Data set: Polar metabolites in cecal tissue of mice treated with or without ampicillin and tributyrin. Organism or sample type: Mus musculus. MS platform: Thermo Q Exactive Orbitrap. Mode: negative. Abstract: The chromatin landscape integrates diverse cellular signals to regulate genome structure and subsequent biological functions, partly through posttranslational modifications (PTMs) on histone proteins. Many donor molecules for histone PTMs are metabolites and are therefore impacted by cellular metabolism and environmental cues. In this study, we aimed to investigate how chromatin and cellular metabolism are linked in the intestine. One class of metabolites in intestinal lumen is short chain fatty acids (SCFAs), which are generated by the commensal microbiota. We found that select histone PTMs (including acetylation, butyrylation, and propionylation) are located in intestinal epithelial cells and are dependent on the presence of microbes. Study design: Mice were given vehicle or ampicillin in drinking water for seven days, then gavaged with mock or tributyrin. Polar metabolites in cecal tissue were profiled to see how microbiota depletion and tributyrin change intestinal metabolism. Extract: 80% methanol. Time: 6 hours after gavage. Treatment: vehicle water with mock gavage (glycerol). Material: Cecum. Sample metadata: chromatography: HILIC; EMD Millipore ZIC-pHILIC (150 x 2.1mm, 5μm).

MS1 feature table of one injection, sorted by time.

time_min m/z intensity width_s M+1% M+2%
2.90 315.182 8.5e4 7 - -
2.90 170.082 7.7e4 20 - -
2.90 184.098 6.8e4 7 - -
2.90 226.109 6.6e4 7 - -
2.90 187.062 6.6e4 13 - -
2.90 285.126 6.2e4 7 - -
2.90 199.061 6.0e4 11 - -
2.90 436.283 5.7e4 7 - -
2.90 271.192 5.6e4 7 - -
2.90 206.082 5.4e4 16 - -
2.90 99.009 5.3e4 23 - -
2.90 155.035 5.1e4 5 - -
2.90 245.103 4.6e4 7 - -
2.90 435.251 4.2e4 7 - -
2.90 154.051 4.2e4 9 - -
2.90 269.045 4.0e4 7 - -
2.90 156.067 3.8e4 7 - -
2.90 94.995 3.5e4 20 - -
2.90 520.268 3.0e5 7 - -
2.90 690.329 2.6e5 9 41 -
2.90 591.319 1.6e5 7 - -
2.90 795.454 1.4e5 7 - -
2.90 695.466 9.0e4 64 - -
2.90 537.331 8.9e4 5 - -
2.93 72.993 1.4e5 16 - -
2.93 116.935 8.2e4 27 - -
2.93 116.072 7.4e4 65 - -
2.93 119.035 4.0e4 27 - -
2.93 672.470 1.0e5 66 - -
2.93 725.510 8.7e4 35 - -
2.96 522.393 1.2e5 16 - -
2.96 674.485 4.8e4 24 - -
2.96 721.480 4.6e4 111 - -
2.99 146.046 8.3e4 18 - -
2.99 143.035 6.4e4 24 - -
2.99 96.970 6.2e4 47 - -
2.99 111.009 5.8e4 11 - -
2.99 156.067 5.5e4 17 - -
2.99 123.902 5.2e4 24 - -
2.99 105.961 4.0e4 96 - -
2.99 141.019 3.8e4 70 - -
2.99 730.575 9.3e4 85 44 -
2.99 824.546 8.4e4 114 51 -
2.99 681.297 5.0e4 112 - -
3.02 116.929 3.0e5 68 - -
3.02 112.023 7.5e4 123 - -
3.02 179.056 6.9e4 241 - -
3.02 136.892 4.9e4 31 - -
3.02 117.929 3.9e4 50 - -
3.02 60.931 3.3e4 16 - -
3.02 135.056 2.8e4 28 - -
3.02 858.622 2.8e4 55 - -
3.05 102.056 2.9e5 136 - -
3.05 169.098 1.6e5 44 11 -
3.05 61.008 1.1e5 11 - -
3.05 135.971 1.0e5 33 - -
3.05 84.991 8.0e4 16 - -
3.05 217.033 3.3e4 60 - -
3.05 287.088 2.9e4 70 - -
3.05 779.580 5.9e4 112 - -
3.05 702.544 3.2e4 68 - -
3.05 483.223 2.8e4 42 - -
3.08 60.977 1.3e5 22 - -
3.08 227.067 9.7e4 46 - -
3.08 170.997 3.2e4 37 - -
3.08 117.019 3.0e4 16 - -
3.08 726.545 7.1e4 87 - -
3.11 134.895 1.6e5 24 - -
3.11 93.009 5.5e4 15 - -
3.11 100.986 3.2e4 61 - -
3.11 455.191 3.1e4 44 - -
3.14 131.037 6.5e4 9 - -
3.14 193.090 4.4e4 15 - -
3.14 75.030 3.0e4 17 - -
3.14 447.135 8.7e4 24 22 -
3.14 781.597 6.4e4 63 - -
3.14 757.595 6.2e4 66 - -
3.17 61.008 1.1e5 11 - -
3.17 71.014 7.0e4 15 - -
3.17 92.007 2.8e4 51 - -
3.18 754.574 5.0e4 113 48 -
3.18 519.281 3.0e4 24 - -
3.20 273.073 6.1e4 62 - -
3.20 56.996 4.8e4 61 - -
3.20 103.999 3.9e4 70 - -
3.20 213.015 3.2e4 7 - -
3.23 84.991 5.9e4 44 - -
3.23 74.025 5.7e4 326 - -
3.23 74.987 3.8e4 31 - -
3.23 76.970 3.5e4 77 - -
3.23 108.996 3.3e4 33 - -
3.26 61.008 1.4e5 6 - -
3.26 131.036 6.2e4 6 - -
3.26 125.024 3.6e4 60 - -
3.26 91.040 3.3e4 37 - -
3.27 720.498 2.7e4 70 - -
3.29 93.009 6.6e4 11 - -
3.29 75.030 3.6e4 18 - -
3.29 103.040 3.4e4 40 - -
3.29 127.015 3.0e4 60 - -
3.32 121.030 1.1e5 28 - -
3.32 114.056 5.4e4 85 - -
3.32 183.005 5.3e4 15 - -
3.32 80.012 2.9e4 28 - -
3.35 153.019 7.2e4 17 - -
3.36 712.493 4.8e4 70 - -
3.36 873.607 3.0e4 57 - -
3.38 72.993 1.8e5 17 - -
3.38 122.036 1.0e5 31 - -
3.39 774.546 1.4e5 79 - -
3.39 747.518 1.3e5 68 - -
3.39 769.558 1.1e5 116 - -
3.39 773.534 4.7e4 65 - -
3.39 784.587 3.0e4 65 - -
3.39 553.284 2.8e4 37 - -
3.42 102.056 3.0e5 48 - -
3.42 97.041 1.2e5 53 - -
3.42 187.007 9.9e4 15 - -
3.42 114.936 8.3e4 15 - -
3.42 162.067 5.1e4 35 - -
3.42 61.054 3.4e4 33 - -
3.42 60.962 3.2e4 20 - -
3.42 87.004 3.2e4 17 - -
3.42 751.549 1.3e5 113 - -
3.42 869.575 4.0e4 52 - -
3.42 789.523 3.4e4 13 - -
3.42 808.623 3.0e4 72 - -
3.45 61.008 1.4e5 7 - -
3.45 131.037 7.1e4 17 - -
3.45 260.096 4.1e4 20 - -
3.45 152.047 3.4e4 17 - -
3.45 307.166 3.3e4 31 - -
3.45 61.024 3.0e4 20 - -
3.45 119.061 3.0e4 11 - -
3.45 89.044 2.9e4 76 - -
3.45 213.089 2.8e4 11 - -
3.45 749.533 1.1e5 72 - -
3.45 555.273 9.2e4 26 31 -
3.48 211.084 5.6e4 70 - -
3.48 124.040 3.1e4 31 - -
3.48 772.530 6.6e4 74 - -
3.48 700.529 6.1e4 85 34 -
3.48 727.551 2.8e4 65 - -
3.51 203.002 6.1e4 15 - -
3.51 166.081 5.3e4 41 - -
3.51 775.549 6.9e4 79 - -
3.51 509.289 4.1e4 26 - -
3.54 60.978 1.3e5 15 - -
3.54 777.566 6.9e4 90 - -
3.54 735.480 3.3e4 28 - -
3.57 61.008 1.4e5 7 - -
3.57 256.101 9.4e4 15 - -
3.57 114.936 8.6e4 7 - -
3.57 111.009 5.3e4 24 - -
3.57 61.024 3.2e4 11 - -
3.57 770.567 5.1e4 114 - -
3.57 698.514 3.9e4 59 - -
3.60 202.054 5.2e4 13 - -
3.63 91.030 2.7e5 28 - -
3.63 349.002 8.7e4 17 - -
3.63 127.051 4.4e4 109 - -
3.63 152.047 3.2e4 24 - -
3.63 190.073 3.1e4 17 - -
3.64 871.591 7.6e4 54 - -
3.64 794.571 6.1e4 111 52 -
3.64 793.555 4.2e4 70 - -
3.64 735.981 3.0e4 28 - -
3.66 60.977 1.5e5 9 - -
3.66 189.078 4.9e4 9 - -
3.66 174.078 4.9e4 13 - -
3.66 137.083 4.7e4 68 - -
3.66 213.089 4.6e4 17 - -
3.66 164.047 3.8e4 20 - -
3.66 115.015 3.5e4 11 - -
3.66 108.040 3.3e4 28 - -
3.66 119.025 3.2e4 15 - -
3.66 133.041 3.0e4 15 - -
3.66 60.962 2.9e4 15 - -
3.66 160.063 2.9e4 7 - -
3.66 79.030 2.8e4 35 - -
3.66 225.089 2.8e4 13 - -
3.67 736.491 7.8e4 63 62 -
3.67 788.520 5.1e4 35 - -
3.67 507.273 4.5e4 26 33 -
3.67 621.438 3.5e4 111 38 -
3.69 199.043 1.6e5 13 10 -
3.69 61.009 8.2e4 9 - -
3.69 61.054 3.5e4 55 - -
3.72 121.030 1.0e5 7 - -
3.72 144.992 7.9e4 22 - -
3.72 114.936 6.8e4 9 - -
3.72 60.931 5.1e4 35 - -
3.75 173.118 3.5e4 20 - -
3.75 130.051 3.1e4 68 - -
3.76 723.480 1.4e5 26 115 -
3.76 483.273 6.2e4 26 27 -
3.79 72.993 1.5e5 22 - -
3.79 122.036 1.4e5 9 - -
3.79 61.008 1.3e5 9 - -
3.79 198.078 6.1e4 9 - -
3.79 161.083 6.0e4 17 - -
3.79 119.061 4.8e4 7 - -
3.79 162.079 4.2e4 7 - -
3.79 200.094 4.0e4 7 - -
3.79 160.052 3.7e4 7 - -
3.79 242.013 3.5e4 11 - -
3.79 158.047 3.3e4 19 - -
3.79 212.094 3.1e4 7 - -
3.79 184.063 2.9e4 15 - -
3.79 617.475 4.6e4 76 32 -
3.82 129.092 7.3e4 52 - -
3.82 85.004 2.8e4 61 - -
3.82 724.486 1.4e5 33 75 -
3.82 737.495 6.9e4 48 55 -
3.82 710.472 3.7e4 28 - -
3.85 93.009 6.3e4 6 - -
3.85 60.962 2.8e4 19 - -
3.88 109.030 3.1e4 44 - -
3.88 710.974 3.8e4 31 95 -
3.91 82.030 2.8e5 111 - -
3.91 118.041 2.4e5 28 - -
3.91 69.009 1.8e5 9 - -
3.91 150.067 1.4e5 48 - -
3.91 60.978 1.3e5 9 - -
3.91 107.038 8.7e4 28 - -
3.91 104.026 8.4e4 7 - -
3.91 93.010 8.3e4 20 - -
3.91 116.025 8.0e4 7 - -
3.91 94.041 5.4e4 6 - -
3.91 174.078 4.8e4 9 - -
3.91 188.094 3.4e4 7 - -
3.91 119.036 3.2e4 32 - -
3.91 146.046 3.2e4 9 - -
3.91 201.077 3.0e4 11 - -
3.91 642.487 3.7e4 76 46 -
3.94 143.071 9.2e4 15 - -
3.98 750.580 2.9e4 72 - -
4.00 93.035 4.5e4 15 - -
4.00 92.007 3.1e4 26 - -
4.01 871.576 6.7e4 31 37 -
4.01 761.547 3.6e4 67 - -
4.01 469.296 3.1e4 31 - -
4.03 221.082 5.1e4 15 - -
4.04 869.558 5.8e4 26 - -
4.04 725.995 4.3e4 46 - -
4.06 61.008 1.4e5 13 - -
4.06 196.025 8.7e4 15 - -
4.06 155.071 6.1e4 9 - -
4.06 187.098 5.8e4 19 - -
4.06 165.019 5.7e4 96 - -
4.06 111.009 5.4e4 44 - -
4.06 159.103 4.5e4 13 - -
4.06 169.087 4.3e4 19 - -
4.09 177.078 6.7e4 28 - -
4.09 123.020 5.2e4 42 - -
4.09 146.036 4.0e4 61 - -
4.09 152.047 3.8e4 18 - -
4.09 202.073 3.2e4 17 - -
4.09 133.060 3.1e4 41 - -
4.10 733.549 3.2e4 55 - -
4.13 102.056 2.6e5 42 - -
4.13 115.015 2.8e4 33 - -
4.16 72.994 1.1e5 13 - -
4.16 321.044 9.7e4 19 - -
4.16 270.117 4.2e4 18 - -
4.16 871.534 2.3e5 37 - -
4.19 175.098 1.2e5 15 - -
4.19 60.978 7.6e4 11 - -
4.19 235.121 6.0e4 107 - -
4.19 869.518 4.1e4 31 - -
4.22 61.008 1.4e5 7 - -
4.22 872.538 1.1e5 37 - -
4.25 61.007 9.3e4 7 - -
4.28 333.008 1.1e5 17 - -
4.28 93.009 7.1e4 7 - -
4.28 80.026 3.4e4 50 - -
4.28 856.508 2.0e5 37 - -
4.28 873.547 8.3e4 33 48 -
4.31 182.046 2.1e5 13 8 -
4.31 60.978 1.1e5 7 - -
4.31 94.995 3.6e4 61 - -
4.32 455.317 1.6e5 39 31 -
4.34 213.964 1.4e5 13 - -
4.34 222.081 1.3e5 11 - -
4.34 112.023 7.6e4 82 - -
4.34 123.902 6.2e4 15 - -
4.34 196.011 6.0e4 11 - -
4.34 79.957 4.0e4 11 - -
4.34 307.166 3.2e4 55 - -
4.34 221.155 3.0e4 41 - -
4.37 84.020 3.6e4 52 - -
4.40 122.036 1.5e5 15 - -
4.40 144.057 8.5e4 11 - -
4.40 172.063 7.8e4 44 - -
4.40 93.010 7.8e4 9 - -
4.40 100.041 4.6e4 252 - -
4.40 236.096 4.0e4 15 - -
4.40 133.041 3.3e4 11 - -
4.40 167.058 3.0e4 24 - -
4.40 119.035 2.8e4 15 - -
4.43 107.025 1.7e5 37 - -
4.43 72.993 1.5e5 18 - -
4.43 131.036 1.5e5 11 - -
4.43 147.068 1.3e5 20 - -
4.43 61.008 1.2e5 7 - -
4.43 105.046 1.2e5 15 - -
4.43 186.078 9.2e4 33 - -
4.43 135.068 6.4e4 42 - -
4.43 109.029 6.0e4 13 - -
4.43 177.078 5.9e4 17 - -
4.43 239.997 5.6e4 13 - -
4.43 150.031 5.2e4 29 - -
4.43 138.031 5.0e4 17 - -
4.43 120.020 4.9e4 17 - -
4.43 135.031 4.2e4 13 - -
4.43 222.897 4.1e4 11 - -
4.43 110.044 3.8e4 28 - -
4.43 146.055 3.6e4 9 - -
4.43 119.062 3.6e4 29 - -
4.43 164.083 3.2e4 18 - -
4.43 135.056 3.1e4 11 - -
4.43 117.020 3.1e4 7 - -
4.43 212.094 3.0e4 11 - -
4.43 111.039 2.8e4 9 - -
4.43 297.134 2.8e4 35 - -
4.46 99.020 2.6e5 61 - -
4.46 164.891 1.4e5 11 - -
4.46 122.898 7.4e4 11 - -
4.46 191.057 5.3e4 13 - -
4.46 225.089 4.2e4 9 - -
4.46 224.894 4.2e4 7 - -
4.46 160.063 3.9e4 15 - -
4.46 152.047 3.8e4 18 - -
4.46 148.063 3.3e4 13 - -
4.46 174.078 3.2e4 18 - -
4.46 111.056 2.8e4 22 - -
4.47 847.534 2.7e5 37 56 -
4.47 819.502 1.1e5 31 63 -
4.47 821.518 6.0e4 29 - -
4.47 687.545 2.9e4 67 - -
4.50 831.504 2.8e5 35 - -
4.50 832.511 2.5e5 37 - -
4.50 845.519 4.8e4 35 - -
4.50 724.498 3.7e4 7 - -
4.53 97.005 7.8e4 52 - -
4.53 215.093 7.5e4 24 - -
4.53 205.108 5.9e4 20 - -
4.53 85.004 3.9e4 41 - -
4.53 274.112 3.3e4 18 - -
4.53 807.504 1.9e5 35 - -
4.53 865.575 6.7e4 41 - -
4.53 830.495 2.9e4 22 - -
4.56 337.039 4.0e4 37 - -
4.56 805.487 5.0e4 26 - -
4.56 697.292 5.0e4 87 - -
4.59 79.957 4.4e4 17 - -
4.59 809.517 2.2e5 33 - -
4.59 866.593 4.2e4 39 - -
4.62 127.113 5.7e4 13 - -
4.62 60.931 4.2e4 13 - -
4.62 764.565 2.6e5 79 53 -
4.62 782.572 4.1e4 33 - -
4.62 605.370 3.8e4 22 - -
4.62 858.680 3.5e4 11 - -
4.62 746.560 3.4e4 17 - -
4.62 797.518 2.8e4 28 - -
4.65 209.990 2.0e5 11 - -
4.65 72.994 1.2e5 13 - -
4.65 115.004 4.4e4 26 - -
4.65 206.082 2.9e4 18 - -
4.65 592.364 1.5e5 22 - -
4.65 872.602 7.3e4 29 45 -
4.65 783.502 4.9e4 24 - -
4.65 844.607 4.5e4 59 - -
4.65 868.608 4.0e4 26 - -
4.65 870.624 3.2e4 29 - -
4.68 173.987 1.9e5 9 - -
4.68 239.140 1.1e5 364 - -
4.68 293.176 1.0e5 109 - -
4.68 248.096 4.5e4 11 - -
4.68 725.514 6.4e4 35 - -
4.68 766.578 6.1e4 29 34 -
4.68 822.577 5.2e4 100 - -
4.68 606.378 4.7e4 18 - -
4.68 756.555 4.3e4 29 - -
4.68 624.424 3.2e4 17 - -
4.68 634.482 3.1e4 22 - -
4.68 795.571 3.1e4 15 - -
4.68 594.880 2.8e4 13 - -
4.71 137.941 7.9e4 26 - -
4.71 258.117 7.1e4 17 - -
4.71 149.010 3.5e4 9 - -
4.71 848.601 1.3e5 29 44 -
4.71 594.378 8.7e4 16 - -
4.71 759.502 7.2e4 15 - -
4.71 871.592 7.1e4 26 - -
4.71 592.866 7.1e4 22 - -
4.71 603.354 6.3e4 17 - -
4.71 528.274 6.3e4 15 33 -
4.71 781.567 5.8e4 26 - -
